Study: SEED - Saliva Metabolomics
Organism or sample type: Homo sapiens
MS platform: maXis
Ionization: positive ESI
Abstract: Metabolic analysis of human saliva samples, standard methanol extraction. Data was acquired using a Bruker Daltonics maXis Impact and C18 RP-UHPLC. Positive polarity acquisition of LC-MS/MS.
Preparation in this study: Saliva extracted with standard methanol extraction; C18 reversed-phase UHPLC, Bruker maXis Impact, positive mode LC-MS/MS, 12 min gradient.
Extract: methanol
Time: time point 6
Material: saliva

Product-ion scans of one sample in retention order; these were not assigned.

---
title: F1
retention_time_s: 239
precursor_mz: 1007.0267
m_z: [126.0559, 136.0754, 138.0535, 186.0750, 204.0884, 226.1168, 233.1281, 263.1411, 389.1759, 438.1961, 535.2529, 585.3010, 826.3736, 1007.0237]
I: [55, 57, 72, 64, 77, 64, 66, 83, 68, 53, 58, 83, 72, 1000]

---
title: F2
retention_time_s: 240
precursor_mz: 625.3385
m_z: [70.0655, 116.0701, 120.0807, 126.0557, 195.1129, 226.1171, 338.1994, 386.7266, 438.2340, 477.9893, 540.0041, 558.0134, 622.0264, 623.0299]
I: [48, 56, 86, 47, 57, 52, 53, 61, 62, 58, 128, 51, 1000, 280]

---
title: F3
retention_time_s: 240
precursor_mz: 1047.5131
m_z: [147.0759, 226.1183, 227.1035, 233.1281, 244.1285, 245.1316, 261.1240, 355.1614, 389.1811, 390.1842, 614.2936, 632.3038, 728.3607, 857.4067]
I: [157, 94, 59, 65, 1000, 119, 49, 127, 229, 51, 96, 69, 48, 48]

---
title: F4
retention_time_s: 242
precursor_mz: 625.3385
m_z: [116.0702, 120.0804, 331.9530, 338.2019, 393.9699, 413.9741, 475.9919, 477.9869, 540.0047, 541.0076, 558.0152, 622.0259, 623.0303, 625.3356]
I: [22, 38, 23, 27, 28, 22, 43, 34, 115, 24, 39, 1000, 307, 36]

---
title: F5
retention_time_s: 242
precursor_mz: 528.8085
m_z: [87.0451, 89.0592, 91.0542, 120.0801, 133.0855, 136.0746, 177.1136, 349.1783, 393.2084, 405.2071, 437.2347, 449.2320, 481.2587, 525.2874]
I: [238, 502, 204, 241, 1000, 441, 280, 376, 344, 198, 662, 240, 352, 310]

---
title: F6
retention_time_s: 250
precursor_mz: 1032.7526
m_z: [136.0754, 166.0879, 226.1189, 265.1190, 267.1337, 292.1274, 355.1597, 389.1789, 517.2382, 614.2928, 761.3151, 856.4328, 856.9374, 857.4387]
I: [867, 333, 707, 325, 982, 331, 860, 1000, 430, 384, 347, 929, 600, 413]

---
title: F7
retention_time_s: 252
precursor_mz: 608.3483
m_z: [89.0597, 103.0741, 110.0709, 133.0851, 136.0773, 145.0858, 147.1012, 177.1101, 393.2073, 493.2553, 525.2894, 526.2937, 569.3129, 570.3147]
I: [986, 291, 264, 1000, 195, 188, 290, 637, 294, 230, 314, 234, 210, 197]

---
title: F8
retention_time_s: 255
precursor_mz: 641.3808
m_z: [70.0662, 80.0546, 87.0431, 89.0594, 101.0612, 133.0863, 134.0891, 136.0756, 145.0885, 177.1119, 231.1260, 279.1408, 638.3548, 639.3515]
I: [54, 51, 123, 569, 109, 1000, 110, 64, 129, 309, 54, 64, 75, 593]

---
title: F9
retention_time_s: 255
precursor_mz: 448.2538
m_z: [89.0595, 110.0737, 120.0791, 133.0851, 136.0753, 177.1107, 189.0416, 233.0668, 240.1118, 251.0832, 277.0929, 347.1691, 393.2051, 405.2080]
I: [930, 405, 334, 837, 608, 732, 382, 608, 318, 312, 471, 376, 497, 1000]

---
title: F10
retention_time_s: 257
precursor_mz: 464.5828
m_z: [89.0598, 133.0856, 160.0482, 177.1117, 217.1071, 233.0691, 277.0924, 331.1732, 393.2060, 405.2068, 437.2392, 449.2354, 461.7518, 462.9125]
I: [791, 1000, 270, 383, 318, 294, 394, 318, 352, 515, 569, 537, 298, 928]

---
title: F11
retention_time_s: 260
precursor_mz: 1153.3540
m_z: [70.0652, 279.1338, 280.1370, 544.2762, 818.4258, 835.4333, 875.9641, 885.4739, 934.5004, 982.5214, 983.0220, 1079.5764, 1080.0747, 1080.5745]
I: [59, 1000, 173, 78, 56, 99, 56, 57, 67, 86, 61, 102, 132, 86]

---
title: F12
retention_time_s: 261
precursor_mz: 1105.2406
m_z: [195.1130, 279.1336, 376.1863, 377.1890, 473.2379, 474.2428, 570.2905, 571.2941, 667.3428, 668.3459, 714.3785, 818.0916, 861.4474, 862.4517]
I: [166, 255, 874, 183, 1000, 261, 612, 210, 491, 193, 150, 197, 601, 287]

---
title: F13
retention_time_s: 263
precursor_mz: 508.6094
m_z: [89.0608, 133.0856, 134.0913, 177.1116, 221.1384, 393.2081, 405.2094, 437.2376, 449.2346, 481.2591, 493.2657, 506.6043, 506.9328, 508.6069]
I: [363, 248, 65, 211, 65, 64, 142, 159, 136, 130, 120, 211, 196, 1000]

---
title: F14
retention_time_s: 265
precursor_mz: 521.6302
m_z: [89.0605, 110.0708, 131.0704, 133.0856, 145.0850, 166.0892, 177.1123, 221.1380, 393.2098, 437.2329, 481.2609, 486.2707, 493.2637, 519.2762]
I: [784, 330, 209, 1000, 338, 265, 588, 225, 255, 446, 656, 238, 248, 312]

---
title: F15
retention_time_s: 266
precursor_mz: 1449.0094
m_z: [438.2334, 535.2858, 536.2885, 614.3269, 632.3383, 633.3408, 729.3900, 730.3927, 731.3950, 876.4576, 877.4600, 1258.9952, 1259.3298, 1259.6646]
I: [221, 370, 115, 140, 258, 88, 1000, 417, 104, 112, 60, 89, 87, 65]

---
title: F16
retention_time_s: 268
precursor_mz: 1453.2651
m_z: [438.2336, 439.2365, 535.2855, 536.2891, 614.3271, 632.3380, 633.3416, 729.3900, 730.3925, 731.3954, 876.4583, 877.4601, 1259.3296, 1259.6648]
I: [265, 79, 444, 174, 141, 301, 136, 1000, 561, 160, 113, 71, 78, 90]

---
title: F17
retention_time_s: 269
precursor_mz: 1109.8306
m_z: [226.1178, 323.1688, 438.2354, 535.2836, 536.2892, 548.2821, 596.8083, 597.3110, 614.3266, 632.3370, 729.3900, 730.3975, 1095.5569, 1096.5559]
I: [234, 237, 595, 569, 277, 252, 288, 256, 337, 403, 1000, 382, 801, 589]

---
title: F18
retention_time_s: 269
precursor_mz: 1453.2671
m_z: [438.2338, 439.2374, 535.2859, 536.2893, 614.3275, 615.3309, 632.3383, 633.3413, 729.3906, 730.3932, 731.3961, 876.4580, 1259.3317, 1259.6632]
I: [294, 89, 479, 182, 150, 75, 308, 145, 1000, 566, 168, 107, 85, 77]

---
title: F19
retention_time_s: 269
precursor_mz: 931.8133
m_z: [155.0811, 173.0919, 195.1128, 230.1131, 274.1587, 302.1482, 504.2847, 587.2845, 685.3361, 696.3667, 697.3741, 706.3541, 781.3795, 878.4322]
I: [277, 1000, 214, 465, 240, 560, 361, 258, 263, 816, 268, 241, 230, 394]

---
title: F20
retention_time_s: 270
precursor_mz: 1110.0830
m_z: [167.1179, 195.1138, 226.1194, 438.2342, 504.2825, 535.2859, 596.8077, 614.3271, 632.3359, 729.3888, 730.3932, 732.3680, 1095.5573, 1096.5585]
I: [325, 306, 315, 742, 316, 702, 504, 321, 537, 1000, 426, 329, 849, 505]

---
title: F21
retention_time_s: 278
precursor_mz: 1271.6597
m_z: [195.1124, 438.2330, 535.2850, 696.3694, 697.3708, 729.3920, 730.3950, 1024.5262, 1057.2238, 1121.2554, 1121.5858, 1121.9200, 1122.2546, 1122.5897]
I: [369, 438, 520, 894, 370, 798, 434, 329, 310, 495, 1000, 996, 667, 371]

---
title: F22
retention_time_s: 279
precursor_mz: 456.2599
m_z: [103.0759, 123.0447, 133.0849, 147.1021, 151.0873, 191.1235, 453.2545, 453.7509, 454.7562, 456.2598]
I: [84, 44, 68, 97, 71, 44, 75, 96, 152, 1000]

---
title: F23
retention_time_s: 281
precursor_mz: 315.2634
m_z: [155.1430, 212.2004, 213.2035]
I: [146, 1000, 122]

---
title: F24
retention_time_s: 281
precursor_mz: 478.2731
m_z: [103.0754, 110.0721, 147.1005, 151.0852, 319.1711, 360.2267, 375.9053, 419.2289, 430.3006, 475.7707, 476.3128, 478.2726]
I: [70, 28, 47, 48, 43, 31, 28, 33, 38, 63, 108, 1000]

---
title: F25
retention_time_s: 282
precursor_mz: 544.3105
m_z: [89.0598, 103.0400, 133.0853, 136.0750, 140.0685, 147.1028, 173.1006, 175.0974, 177.1111, 287.1472, 321.1704, 542.3000, 542.7994, 544.3079]
I: [122, 34, 86, 41, 44, 35, 27, 27, 57, 27, 24, 31, 35, 1000]

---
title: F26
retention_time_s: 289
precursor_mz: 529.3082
m_z: [87.0439, 89.0592, 117.0540, 133.0846, 166.0904, 177.1121, 207.1249, 527.2907, 529.3074]
I: [47, 81, 67, 181, 47, 80, 44, 113, 1000]

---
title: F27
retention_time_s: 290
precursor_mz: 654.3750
m_z: [89.0603, 103.0381, 103.0761, 133.0861, 136.0760, 144.0780, 177.1105, 372.0480, 528.7863, 651.3665, 651.4084, 654.3740]
I: [93, 60, 61, 135, 96, 55, 48, 43, 51, 81, 117, 1000]

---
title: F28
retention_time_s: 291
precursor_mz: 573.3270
m_z: [89.0592, 103.0758, 110.0702, 133.0851, 136.0747, 147.1011, 177.1120, 195.1196, 199.0937, 231.1185, 544.3201, 570.3214, 571.8269, 573.3297]
I: [88, 86, 31, 96, 74, 61, 81, 26, 28, 23, 32, 37, 39, 1000]

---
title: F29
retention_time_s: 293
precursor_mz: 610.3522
m_z: [89.0607, 103.0742, 104.0804, 124.0812, 133.0858, 177.1104, 265.0964, 286.1360, 369.1903, 580.3218, 608.8481, 610.3527]
I: [123, 106, 41, 55, 159, 63, 48, 100, 43, 44, 103, 1000]

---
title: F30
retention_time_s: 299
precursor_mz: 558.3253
m_z: [89.0603, 103.0765, 117.0898, 129.0727, 133.0855, 147.1003, 151.0816, 177.1128, 191.1310, 235.1181, 529.3106, 555.3109, 556.8099, 558.3265]
I: [89, 51, 30, 26, 91, 43, 28, 83, 40, 28, 43, 60, 51, 1000]
